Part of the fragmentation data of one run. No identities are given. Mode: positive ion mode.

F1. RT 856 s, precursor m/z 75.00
51.0221(32);
52.0281(19);
53.0016(151);
53.0373(56);
54.0375(38);
55.0523(29);
56.0491(19);
58.0350(39);
58.8663(39);
58.9954(21);
59.0478(1000);
60.0433(45);
60.0774(20);
61.0288(132);
65.0384(63);
67.0428(32);
67.0526(11);
68.0468(32);
69.0429(167);
70.0440(22);
70.0652(22);
72.0473(55);
72.0832(33)

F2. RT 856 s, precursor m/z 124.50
55.0557(83);
58.0353(93);
58.0659(954);
59.0488(312);
59.0726(247);
65.0390(341);
70.0652(87);
72.0805(198);
73.0644(155);
77.0397(106);
79.0544(216);
81.0698(156);
83.0857(94);
88.0775(80);
91.0538(165);
93.0358(91);
93.0558(133);
107.0640(177);
108.0806(224);
109.0094(81);
113.0669(91);
114.0937(148);
115.0517(110);
117.0683(93);
118.0857(1000);
121.0309(162);
121.0910(114);
122.0903(237)

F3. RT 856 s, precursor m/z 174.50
57.0706(104);
81.0712(114);
84.9586(148);
91.0555(132);
93.0647(194);
102.0932(244);
105.0707(183);
107.0497(154);
107.0890(173);
110.0710(133);
112.8927(122);
116.0651(167);
117.0668(111);
123.0852(108);
131.0862(151);
135.0415(461);
135.0827(147);
135.1045(107);
149.0219(386);
150.0300(112);
151.1188(182);
157.0874(254);
158.0935(196);
158.1537(1000);
162.1169(357);
163.0341(293);
165.0606(155);
170.0962(187)

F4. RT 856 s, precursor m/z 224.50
55.0543(191);
67.0548(206);
77.0390(193);
79.0545(165);
91.0557(177);
93.0697(183);
95.0853(189);
109.1033(171);
121.0649(248);
129.0711(170);
141.0022(215);
145.0706(170);
149.0248(1000);
158.0267(183);
159.0669(378);
163.1475(151);
165.0577(232);
175.1521(228);
193.1644(251);
205.1600(606);
206.1656(222);
207.1619(202);
214.0919(206);
215.1147(243);
217.1065(168);
219.1811(196);
220.1851(209);
222.1204(150)

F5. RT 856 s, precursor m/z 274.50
57.0685(28);
59.0470(18);
121.0266(49);
133.0970(22);
145.0969(16);
149.0226(1000);
150.0264(125);
151.0290(18);
155.0775(14);
157.1133(15);
159.1178(14);
161.0915(21);
163.0863(22);
201.0437(50);
205.0840(42);
238.1944(16);
242.2468(38);
243.1749(14);
243.2453(16);
249.2028(22);
254.2132(25);
256.2605(28);
256.3004(46);
266.1449(17);
267.1502(16);
267.1912(19);
270.2763(25);
272.2577(20)

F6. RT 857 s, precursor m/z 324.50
88.0744(27);
112.8938(53);
119.0839(39);
137.0931(25);
145.1002(25);
165.0880(122);
166.0922(25);
203.1051(77);
242.2480(34);
256.2616(313);
257.2602(49);
277.2129(27);
283.1707(72);
286.2781(34);
291.1887(33);
300.2871(26);
301.1787(141);
302.1784(26);
303.1519(33);
313.2043(32);
314.3418(85);
318.2983(1000);
319.1063(25);
319.1907(129);
319.3009(195);
320.2958(134);
321.1367(32);
321.2973(52)

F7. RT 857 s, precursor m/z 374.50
105.0690(560);
112.8954(82);
121.0649(95);
130.0875(90);
149.0237(284);
267.0037(128);
300.2906(191);
327.2161(93);
329.2308(76);
351.2032(190);
351.2625(79);
353.2309(130);
355.0719(290);
355.2670(213);
356.2620(151);
359.1841(180);
362.3279(1000);
363.3317(282);
365.1772(225);
365.2243(107);
366.1898(81);
367.1952(231);
367.3043(87);
368.1981(107);
369.2023(238);
370.3394(221);
371.0963(116);
371.2359(104)

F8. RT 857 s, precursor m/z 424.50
105.0686(78);
119.0494(36);
121.0630(70);
133.0999(37);
147.1161(35);
158.0821(50);
159.1181(35);
161.1307(34);
175.1479(55);
189.1643(34);
201.1652(83);
215.1784(42);
295.1069(39);
321.2592(102);
339.2676(186);
340.2712(43);
355.2628(81);
373.2649(43);
387.1783(125);
406.3506(89);
407.1909(42);
408.2042(43);
409.1657(249);
410.1674(99);
411.1689(45);
414.2999(1000);
415.3041(333);
416.2993(51)

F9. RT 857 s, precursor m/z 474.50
221.0860(83);
295.1055(56);
321.2612(61);
339.2712(149);
340.2746(50);
341.0180(164);
414.3030(1000);
415.3062(441);
416.3051(66);
429.0916(134);
432.3119(440);
433.3156(223);
445.1192(170);
446.1238(86);
447.1202(54);
450.2141(67);
450.3249(330);
451.2023(63);
451.3231(140);
453.2207(80);
454.2728(89);
455.2328(80);
456.3337(936);
457.3352(328);
462.1530(55);
467.3423(53);
471.2340(65);
472.3067(710)

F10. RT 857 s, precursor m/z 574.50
363.2855(467);
381.2975(396);
387.2564(735);
388.2621(372);
399.3033(396);
483.1193(508);
552.2322(455);
553.2654(467);
554.3449(782);
555.2853(576);
555.3458(468);
556.3740(533);
557.2700(796);
557.3408(535);
558.2425(424);
558.3078(371);
559.2720(808);
559.3166(655);
560.2965(382);
561.2852(340);
565.2972(1000);
566.3124(525);
567.2823(493);
569.2822(562);
569.3506(331);
570.3188(440);
571.2899(629);
572.3350(342)

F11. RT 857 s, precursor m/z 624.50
281.0457(200);
355.0670(707);
356.0680(275);
383.3253(163);
397.3089(643);
398.3141(248);
413.3074(199);
415.3185(573);
417.3215(187);
428.2835(189);
601.2909(313);
602.3043(219);
603.2636(231);
605.3695(177);
609.3032(289);
610.1813(1000);
610.3333(201);
611.1852(754);
612.1797(438);
613.1871(333);
613.2995(486);
613.3884(164);
614.1841(179);
614.2922(280);
617.2848(302);
619.2432(313);
620.2614(175);
621.2852(201)

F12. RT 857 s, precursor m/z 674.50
341.0229(304);
355.0771(325);
429.0958(599);
476.3183(333);
481.2385(307);
483.3263(257);
526.2296(377);
651.3541(870);
652.3643(500);
653.3423(1000);
654.3540(439);
655.2811(764);
655.3416(271);
656.3087(792);
657.2372(543);
657.3413(673);
658.3284(312);
659.2356(291);
660.2862(460);
660.4313(292);
661.3192(393);
664.1669(291);
664.3198(272);
665.3433(555);
666.3338(343);
669.2972(366);
671.2866(455);
672.4319(252)

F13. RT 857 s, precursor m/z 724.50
526.2354(282);
556.2885(239);
657.1900(262);
701.3001(484);
702.2291(291);
702.3377(847);
703.3333(598);
704.3300(338);
705.1541(281);
705.3226(520);
706.3369(362);
707.3384(632);
708.3846(419);
709.3755(636);
710.9982(330);
711.4361(1000);
712.4293(385);
713.3237(250);
713.3893(307);
714.3753(431);
716.3417(317);
717.2422(330);
717.3273(376);
717.4158(307);
718.3759(250);
719.3286(250);
719.3993(514);
721.3429(526)

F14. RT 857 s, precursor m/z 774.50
120.0794(585);
129.1002(335);
184.0742(480);
385.3446(524);
528.2546(417);
561.3826(766);
645.3271(366);
750.3538(286);
751.2267(418);
753.4399(309);
754.4274(333);
754.4858(533);
755.2628(433);
755.4536(388);
756.3526(300);
757.3652(266);
758.5701(745);
759.2167(566);
759.3906(411);
759.5737(601);
760.2166(289);
762.9097(323);
763.3926(434);
765.3911(648);
766.4668(325);
767.3403(289);
770.4683(269);
772.4432(1000)

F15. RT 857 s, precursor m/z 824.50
86.0942(457);
120.0802(903);
136.0748(454);
159.0906(622);
416.2097(846);
514.2675(412);
526.2384(392);
603.3655(506);
668.3373(427);
764.3380(397);
796.4075(569);
797.4165(406);
805.4546(620);
808.4211(1000);
809.3913(485);
809.4645(560);
810.4238(768);
810.7224(411);
811.4363(795);
815.3056(546);
816.4341(752);
817.4145(841);
818.4039(411);
819.4679(651);
820.3812(412);
822.5404(506)

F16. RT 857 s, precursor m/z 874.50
120.0797(794);
136.0740(418);
159.0919(311);
398.1971(313);
416.2131(904);
488.2692(346);
526.2380(323);
702.3512(338);
819.4471(347);
833.4271(313);
849.4925(306);
850.9531(316);
853.4058(1000);
854.4177(589);
855.4243(383);
857.4926(327);
859.1612(357);
861.4678(319);
862.3704(328);
863.0967(338);
865.9654(299);
869.9943(301);
870.4175(356);
872.8007(312)

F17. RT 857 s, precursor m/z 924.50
86.0969(254);
120.0821(642);
136.0765(379);
248.1236(276);
416.2150(1000);
488.2821(345);
702.3521(320);
703.3459(244);
900.6557(248);
901.5955(347);
908.0645(334);
908.7464(227);
909.4584(242);
910.5238(333);
911.0171(241);
912.0023(364);
913.0547(306);
913.5284(227);
915.5156(235);
917.5170(228);
917.9276(243);
919.4255(236);
921.5240(366);
921.6230(229);
922.3879(394);
922.5662(230)

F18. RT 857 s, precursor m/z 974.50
120.0802(380);
136.0742(267);
147.0751(215);
248.1235(299);
288.1543(218);
398.2032(219);
416.2127(1000);
417.2137(297);
526.2424(214);
645.3110(229);
684.3300(227);
702.3404(484);
703.3460(239);
815.4156(229);
955.8503(238);
960.4805(213);
961.0076(228);
965.4886(223);
966.5071(203);
968.9507(209);
969.4786(219);
970.2202(316);
970.4550(225);
971.5149(266);
972.0232(374);
972.2474(225);
972.4388(368);
972.5668(245)

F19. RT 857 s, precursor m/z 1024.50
120.0812(294);
147.0751(183);
248.1217(328);
398.1959(198);
416.2152(1000);
417.2183(185);
684.3354(274);
702.3463(378);
997.5661(190);
1005.1965(220);
1005.2801(194);
1005.5491(207);
1006.4930(190);
1007.3584(185);
1007.5973(212);
1008.0565(199);
1009.5809(281);
1012.0239(190);
1012.5253(208);
1016.1402(273);
1016.4669(182);
1018.5698(235);
1019.2594(182);
1021.9610(204)

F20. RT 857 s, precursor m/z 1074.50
120.0779(224);
248.1219(304);
288.1542(304);
416.2101(1000);
702.3372(610);
1052.6216(245);
1058.5449(234);
1063.5073(326);
1071.4537(442)

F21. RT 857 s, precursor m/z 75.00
50.0139(25);
53.0025(112);
53.0386(113);
55.0544(40);
56.0523(26);
56.9674(28);
58.0249(14);
59.0490(1000);
60.0513(84);
60.0793(41);
61.0302(70);
69.0444(89);
70.0676(39);
71.9562(30);
72.0836(40)

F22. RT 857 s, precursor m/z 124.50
55.0551(70);
57.0666(70);
58.0658(691);
59.0494(304);
59.0720(156);
65.0391(464);
67.0542(150);
69.0712(78);
72.0822(240);
73.0667(127);
77.0382(159);
78.0370(83);
80.0482(72);
91.0554(166);
93.0588(246);
103.0532(95);
103.9558(82);
104.0594(82);
109.0108(70);
110.0731(140);
114.0923(172);
116.0749(109);
118.0868(1000);
119.0873(162);
120.0814(73);
121.0360(340);
121.0879(103);
122.0941(215)

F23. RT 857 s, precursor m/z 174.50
73.0649(120);
77.0384(92);
89.0593(99);
93.0642(93);
102.0920(93);
105.0694(144);
107.0530(108);
112.9001(98);
114.8911(113);
115.0542(102);
120.0810(111);
123.0797(92);
130.0667(110);
131.0872(105);
133.0934(146);
135.0441(199);
142.0801(99);
149.0258(337);
153.0727(113);
158.0947(256);
158.1543(1000);
161.0975(94);
162.1113(278);
163.0374(106);
169.1393(120);
170.0995(217);
171.1508(114);
172.0951(91)

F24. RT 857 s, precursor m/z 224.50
69.0697(265);
77.0389(308);
91.0550(192);
93.0697(334);
95.0857(239);
109.0997(248);
121.0277(216);
129.0690(202);
131.0913(255);
133.1009(227);
140.9993(293);
149.0233(1000);
155.0683(198);
158.0288(276);
159.0642(576);
163.0778(244);
165.0551(328);
175.1497(254);
177.0586(243);
193.1565(222);
205.1581(943);
211.1665(206);
214.0932(207);
217.1101(282);
217.1585(188);
219.1110(188);
219.1741(256);
220.1805(420)

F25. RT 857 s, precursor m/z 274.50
57.0696(35);
59.0486(16);
88.0758(15);
109.0991(17);
112.8938(17);
121.0269(24);
133.0977(29);
135.1104(23);
149.0228(1000);
150.0255(146);
151.0261(15);
161.0952(16);
191.0905(16);
201.0434(52);
205.0863(74);
235.1717(22);
242.2469(44);
249.2005(16);
252.1531(24);
255.1681(25);
256.2668(35);
256.3001(54);
257.1644(23);
259.2069(21);
264.1276(15);
266.1565(15);
269.1900(21);
270.2830(30)

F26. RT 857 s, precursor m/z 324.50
88.0727(30);
145.0960(28);
165.0891(137);
177.0907(29);
187.1084(30);
203.1040(46);
256.2638(274);
257.2717(43);
271.1946(31);
277.2133(38);
283.1702(46);
285.2022(33);
295.2204(44);
300.2944(37);
301.1812(153);
302.1869(40);
307.2093(30);
311.2226(28);
313.2766(33);
314.3473(78);
315.1531(74);
315.3406(29);
317.1117(51);
318.3002(1000);
319.1902(105);
319.3032(192);
320.2986(123);
321.2984(42)

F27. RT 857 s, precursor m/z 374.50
105.0706(490);
106.0735(72);
149.0246(244);
199.9269(90);
241.2630(73);
267.0020(67);
300.2930(283);
301.2938(93);
319.1858(77);
351.1957(179);
353.1768(67);
353.2325(72);
355.0732(223);
355.2587(84);
356.2619(161);
358.1778(98);
359.1860(231);
362.3272(1000);
363.1780(73);
363.3283(214);
365.1698(168);
367.1927(215);
367.2959(83);
369.2088(98);
370.3454(204);
371.1050(69);
371.2081(76);
371.3271(81)

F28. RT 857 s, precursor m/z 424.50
105.0700(77);
121.0651(76);
133.0977(39);
147.0641(39);
161.1315(40);
185.1243(40);
201.1623(66);
215.1800(39);
267.1227(61);
321.2539(119);
339.2652(184);
340.2745(48);
355.2612(94);
373.2767(50);
387.1791(193);
388.1823(43);
401.2511(39);
402.2804(41);
406.3595(81);
407.2019(44);
409.1649(269);
410.1663(59);
411.2067(91);
414.3011(1000);
415.3052(285);
416.3067(43);
421.1922(38);
422.3526(39)

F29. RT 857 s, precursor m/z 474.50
147.0642(57);
221.0834(60);
277.2158(52);
321.2581(55);
339.2695(97);
340.2710(43);
341.0173(159);
342.0203(45);
369.1236(57);
379.2471(51);
414.2993(1000);
415.3041(374);
429.0865(82);
432.3112(396);
433.3201(123);
445.1170(155);
446.1231(54);
450.3190(267);
451.3281(86);
453.2235(60);
456.3312(737);
457.2573(50);
457.3309(192);
460.1801(48);
461.2155(45);
462.2555(47);
471.2156(58);
472.3011(442)

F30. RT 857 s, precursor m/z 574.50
349.2798(272);
363.2886(511);
373.2901(338);
381.2982(445);
387.2541(626);
399.3093(293);
526.2274(260);
543.3147(398);
551.3436(297);
553.2341(258);
554.3491(739);
555.2538(287);
555.3317(527);
556.3750(451);
557.3102(1000);
557.3913(289);
558.2957(375);
559.2924(750);
561.2825(827);
563.2528(299);
565.2848(386);
566.3402(261);
567.2781(378);
568.3245(417);
569.3219(563);
571.2812(504);
571.3647(351);
572.4084(301)

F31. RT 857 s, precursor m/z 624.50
221.0859(156);
281.0500(135);
355.0717(553);
356.0713(236);
385.3138(197);
397.3083(430);
398.3095(171);
415.3227(487);
443.2263(187);
601.3133(217);
603.2747(209);
604.2935(234);
605.2675(153);
607.3260(153);
609.3589(133);
610.1855(1000);
611.1907(656);
611.3090(174);
612.1830(493);
613.1824(179);
613.2952(551);
614.1765(130);
614.3005(134);
615.2983(220);
618.3613(191);
619.2615(327);
620.2593(171);
621.2586(176)

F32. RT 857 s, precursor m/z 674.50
341.0132(204);
429.0876(304);
471.3293(248);
485.3229(199);
526.2360(240);
528.2282(232);
651.3545(1000);
653.3648(592);
654.3533(359);
655.2821(810);
656.2660(383);
656.3635(317);
657.2000(233);
657.2752(502);
657.3672(376);
658.2865(217);
659.3165(318);
659.3964(342);
660.2928(292);
660.4147(301);
661.4141(243);
665.2854(268);
666.3174(278);
669.2861(185);
670.3175(285);
672.4293(236)

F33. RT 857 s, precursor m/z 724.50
425.1320(358);
526.2314(317);
539.3169(384);
702.3632(661);
703.3528(941);
705.3435(295);
706.1373(843);
707.3431(535);
708.3494(389);
708.4280(646);
709.2557(389);
709.3286(387);
711.2547(444);
711.4366(724);
712.4229(332);
713.4235(406);
714.3466(332);
714.4595(352);
715.2574(446);
715.3289(540);
716.3506(1000);
717.3489(894);
718.2485(296);
718.3461(484);
720.3815(503);
720.4773(892);
721.3789(540);
722.3890(746)

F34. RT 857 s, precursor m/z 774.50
120.0790(181);
184.0710(155);
385.3381(149);
526.2334(204);
561.3699(326);
562.3998(170);
752.3945(134);
754.4526(531);
754.7613(162);
754.9739(156);
755.4490(140);
757.4170(378);
758.2420(216);
758.5628(403);
759.2375(239);
759.3589(181);
760.2170(215);
760.5854(244);
761.3982(181);
763.3408(152);
763.4539(197);
764.4971(186);
765.3723(269);
765.9746(210);
766.4377(186);
769.4058(328);
771.2593(182);
772.4445(1000)

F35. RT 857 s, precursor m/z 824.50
86.0948(442);
120.0795(945);
129.1010(527);
136.0746(589);
159.0916(496);
248.1254(525);
416.2115(481);
762.3819(436);
802.4120(1000);
803.3499(458);
805.4249(543);
805.6213(417);
805.6841(571);
806.4682(419);
807.3739(432);
809.0035(430);
809.3555(559);
810.1470(474);
810.3784(587);
810.9970(404);
812.3948(813);
814.3662(461);
815.3953(533);
816.4327(575);
819.4404(702);
820.5079(477);
822.4042(476);
822.8918(522)

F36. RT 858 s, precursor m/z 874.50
86.0962(240);
120.0794(457);
129.1016(267);
159.0918(216);
416.2085(330);
488.2734(227);
526.2435(272);
527.2438(403);
678.3849(225);
684.3215(232);
702.3339(302);
851.0835(220);
853.1282(233);
853.4076(1000);
854.2753(227);
854.4230(393);
855.5365(287);
856.4478(461);
856.6437(340);
857.9742(227);
859.3925(214);
861.4578(295);
863.4366(234);
864.2437(227);
865.0866(228);
865.5489(227);
867.4950(235);
872.4861(215)

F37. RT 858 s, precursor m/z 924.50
120.0826(513);
136.0759(328);
248.1228(364);
398.2022(283);
416.2125(1000);
488.2795(491);
556.2663(334);
702.3494(408);
877.5867(313);
904.7653(322);
905.4774(284);
908.7087(286);
908.9770(293);
909.3461(463);
909.4625(429);
910.4674(295);
910.5508(312);
910.8231(410);
911.8964(384);
913.3430(357);
914.8939(285);
915.4338(349);
917.5135(340);
920.2104(333);
922.0434(609)

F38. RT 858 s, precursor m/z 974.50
120.0794(452);
136.0737(369);
147.0763(234);
248.1244(373);
288.1552(209);
398.2035(262);
416.2107(1000);
417.2130(311);
645.3258(221);
702.3416(685);
703.3480(208);
815.4294(253);
946.4497(221);
965.1990(219);
965.4739(209);
966.1675(214);
967.6926(301);
969.1348(236);
970.0159(347);
970.3842(307);
970.5114(297);
970.6542(349);
971.3890(379);
971.5949(251);
971.9194(215);
972.0292(303);
972.2554(267);
972.4607(287)

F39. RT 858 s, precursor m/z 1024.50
120.0798(340);
147.0775(268);
248.1216(363);
398.2013(274);
416.2116(1000);
417.2132(255);
702.3439(600);
740.3009(244);
815.4318(250);
1002.5217(241);
1005.0344(252);
1005.6303(230);
1006.0735(274);
1006.2197(310);
1006.5492(290);
1006.9643(257);
1007.5203(301);
1007.5974(300);
1008.2761(306);
1009.5580(360);
1009.7784(307);
1010.9672(274);
1011.7863(291);
1012.5109(248);
1016.9188(415);
1018.5721(238)

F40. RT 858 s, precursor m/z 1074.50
120.0801(182);
248.1232(241);
288.1545(225);
398.1965(216);
416.2135(1000);
417.2150(301);
702.3375(388);
703.3423(178);
815.4269(207);
944.4568(215);
1038.5391(183);
1053.9689(180);
1059.5535(214);
1060.1757(194);
1064.7153(182)

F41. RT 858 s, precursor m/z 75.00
51.0243(48);
53.0034(128);
53.0379(94);
55.0534(20);
56.0491(20);
58.0280(26);
59.0501(1000);
60.0469(22);
60.0805(84);
61.0377(90);
65.0392(11);
69.0444(208);
70.0476(34);
71.0689(23);
72.0825(69)

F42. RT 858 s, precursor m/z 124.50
51.0239(69);
53.0392(75);
55.0555(89);
58.0655(717);
59.0493(488);
59.0739(106);
60.0462(53);
61.0303(49);
65.0399(228);
66.0468(83);
70.0679(76);
72.0822(87);
73.0643(93);
77.0378(150);
78.0388(55);
79.0546(66);
84.9617(73);
91.0563(277);
107.0615(94);
108.0846(95);
109.0124(119);
114.0926(60);
115.0561(55);
117.0522(75);
118.0876(1000);
121.0279(288);
121.0873(169);
122.0973(87)

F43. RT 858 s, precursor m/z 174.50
57.0707(143);
73.0660(134);
93.0662(146);
105.0698(167);
107.0490(140);
107.0896(123);
114.8938(139);
121.0599(120);
130.0630(173);
131.0860(167);
133.0619(325);
134.0968(237);
135.0450(239);
136.0438(125);
142.9884(141);
145.0887(168);
149.0225(417);
151.1142(127);
158.0972(165);
158.1538(1000);
159.0953(144);
161.0990(137);
162.1185(200);
163.0379(207);
163.0729(145);
167.0687(119);
170.1001(155);
172.1672(148)

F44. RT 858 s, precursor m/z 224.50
55.0532(184);
67.0527(255);
69.0684(203);
77.0370(212);
79.0546(169);
81.0670(198);
91.0534(194);
93.0674(175);
95.0844(291);
109.0991(189);
121.0259(176);
121.0625(185);
129.0702(206);
141.0016(287);
145.0999(245);
149.0213(1000);
150.0235(242);
158.0289(179);
159.0656(240);
162.0811(225);
175.1459(189);
177.0506(172);
205.1567(716);
209.1504(219);
214.0888(278);
217.1057(242);
219.1734(172);
220.1840(306)

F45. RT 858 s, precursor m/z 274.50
57.0691(34);
106.0834(14);
119.0844(23);
121.0269(43);
135.1149(15);
149.0212(1000);
150.0246(109);
161.0964(14);
173.1276(25);
199.1475(14);
201.0425(58);
205.0840(57);
211.1124(23);
212.2316(15);
223.1686(20);
239.1501(25);
242.2473(25);
251.1992(16);
255.1622(16);
256.2975(76);
257.3073(21);
258.2276(16);
266.1544(18);
267.1585(23);
268.1375(18);
269.2075(20);
270.2776(25);
271.1832(19)

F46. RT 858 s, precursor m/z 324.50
112.8951(42);
165.0912(102);
166.0973(30);
199.1726(32);
203.1055(51);
213.1265(31);
227.1188(44);
242.2468(38);
256.2639(242);
257.2679(36);
277.2136(52);
283.1753(64);
291.1962(41);
295.2254(31);
300.2982(62);
301.1820(99);
307.2073(40);
309.2052(33);
311.1862(34);
314.3434(105);
315.3564(35);
317.1159(45);
318.3024(1000);
319.1939(106);
319.3046(236);
320.1992(33);
320.2949(140);
321.2958(51)

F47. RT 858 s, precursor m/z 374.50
105.0690(426);
112.8963(79);
129.0554(76);
149.0240(309);
256.2643(77);
291.1974(84);
300.2917(289);
309.2114(109);
339.2225(83);
351.2108(80);
354.2362(87);
355.0696(113);
355.2665(115);
356.2627(113);
356.3462(73);
359.1853(287);
361.2037(106);
362.3290(1000);
363.1725(80);
363.3259(262);
364.3363(127);
365.1682(229);
367.1802(84);
369.1828(90);
369.2053(120);
370.3438(182);
371.2257(123);
371.3441(90)

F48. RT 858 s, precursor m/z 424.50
105.0691(89);
121.0630(88);
158.0798(39);
201.1634(57);
212.1286(37);
267.1212(51);
321.2599(90);
339.2667(148);
355.2617(76);
373.2711(43);
387.1792(186);
388.1809(52);
400.2855(36);
401.2365(61);
402.2495(37);
406.3520(81);
407.1747(37);
407.2379(34);
409.1642(270);
409.2629(37);
410.1657(74);
411.1971(69);
414.3004(1000);
415.2060(35);
415.3045(336);
416.3053(48);
417.1718(38);
419.1967(38)

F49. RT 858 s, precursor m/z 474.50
147.0641(90);
221.0843(107);
321.2569(109);
339.2674(168);
340.2773(75);
341.0172(225);
342.0170(76);
343.0147(75);
369.1214(84);
414.2982(1000);
415.3020(459);
416.3080(83);
429.0847(146);
432.3051(480);
433.3095(225);
445.1178(155);
446.1201(91);
450.3191(267);
451.3240(142);
453.2368(131);
456.3315(921);
457.3299(287);
459.2458(78);
461.2058(127);
464.2856(87);
467.2551(113);
471.2317(75);
472.3005(880)

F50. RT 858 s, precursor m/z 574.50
349.2787(333);
363.2912(379);
381.3032(412);
387.2527(544);
393.3078(305);
483.1195(456);
551.2395(446);
551.3341(430);
553.2114(286);
553.2876(316);
553.3382(276);
554.3515(927);
555.2753(420);
557.2896(881);
559.2052(325);
559.3027(1000);
560.2963(316);
561.2336(289);
561.3134(356);
563.3448(346);
564.3497(328);
565.2930(474);
566.3244(521);
569.2871(629);
570.3231(455);
571.2872(505);
571.3548(329);
572.3643(524)

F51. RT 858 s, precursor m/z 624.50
221.0847(226);
355.0699(693);
356.0685(284);
357.0658(189);
367.2975(215);
397.3105(491);
398.3127(230);
415.3201(448);
416.3307(191);
443.2202(420);
601.2818(448);
602.3199(264);
603.2863(235);
610.1877(1000);
611.1769(620);
611.2857(211);
612.1836(463);
612.4086(175);
613.1832(206);
613.2908(622);
613.3929(231);
614.2947(246);
615.1674(175);
615.3123(217);
617.2970(423);
619.2497(453);
620.2651(398);
621.2678(212)

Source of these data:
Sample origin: Homo sapiens
MS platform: TripleTOF 5600+
Study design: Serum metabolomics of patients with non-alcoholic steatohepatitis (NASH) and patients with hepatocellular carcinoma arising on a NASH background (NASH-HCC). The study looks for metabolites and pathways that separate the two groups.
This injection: material: serum; method: SWATH positive mode; clinical group: NASH without carcinoma
Data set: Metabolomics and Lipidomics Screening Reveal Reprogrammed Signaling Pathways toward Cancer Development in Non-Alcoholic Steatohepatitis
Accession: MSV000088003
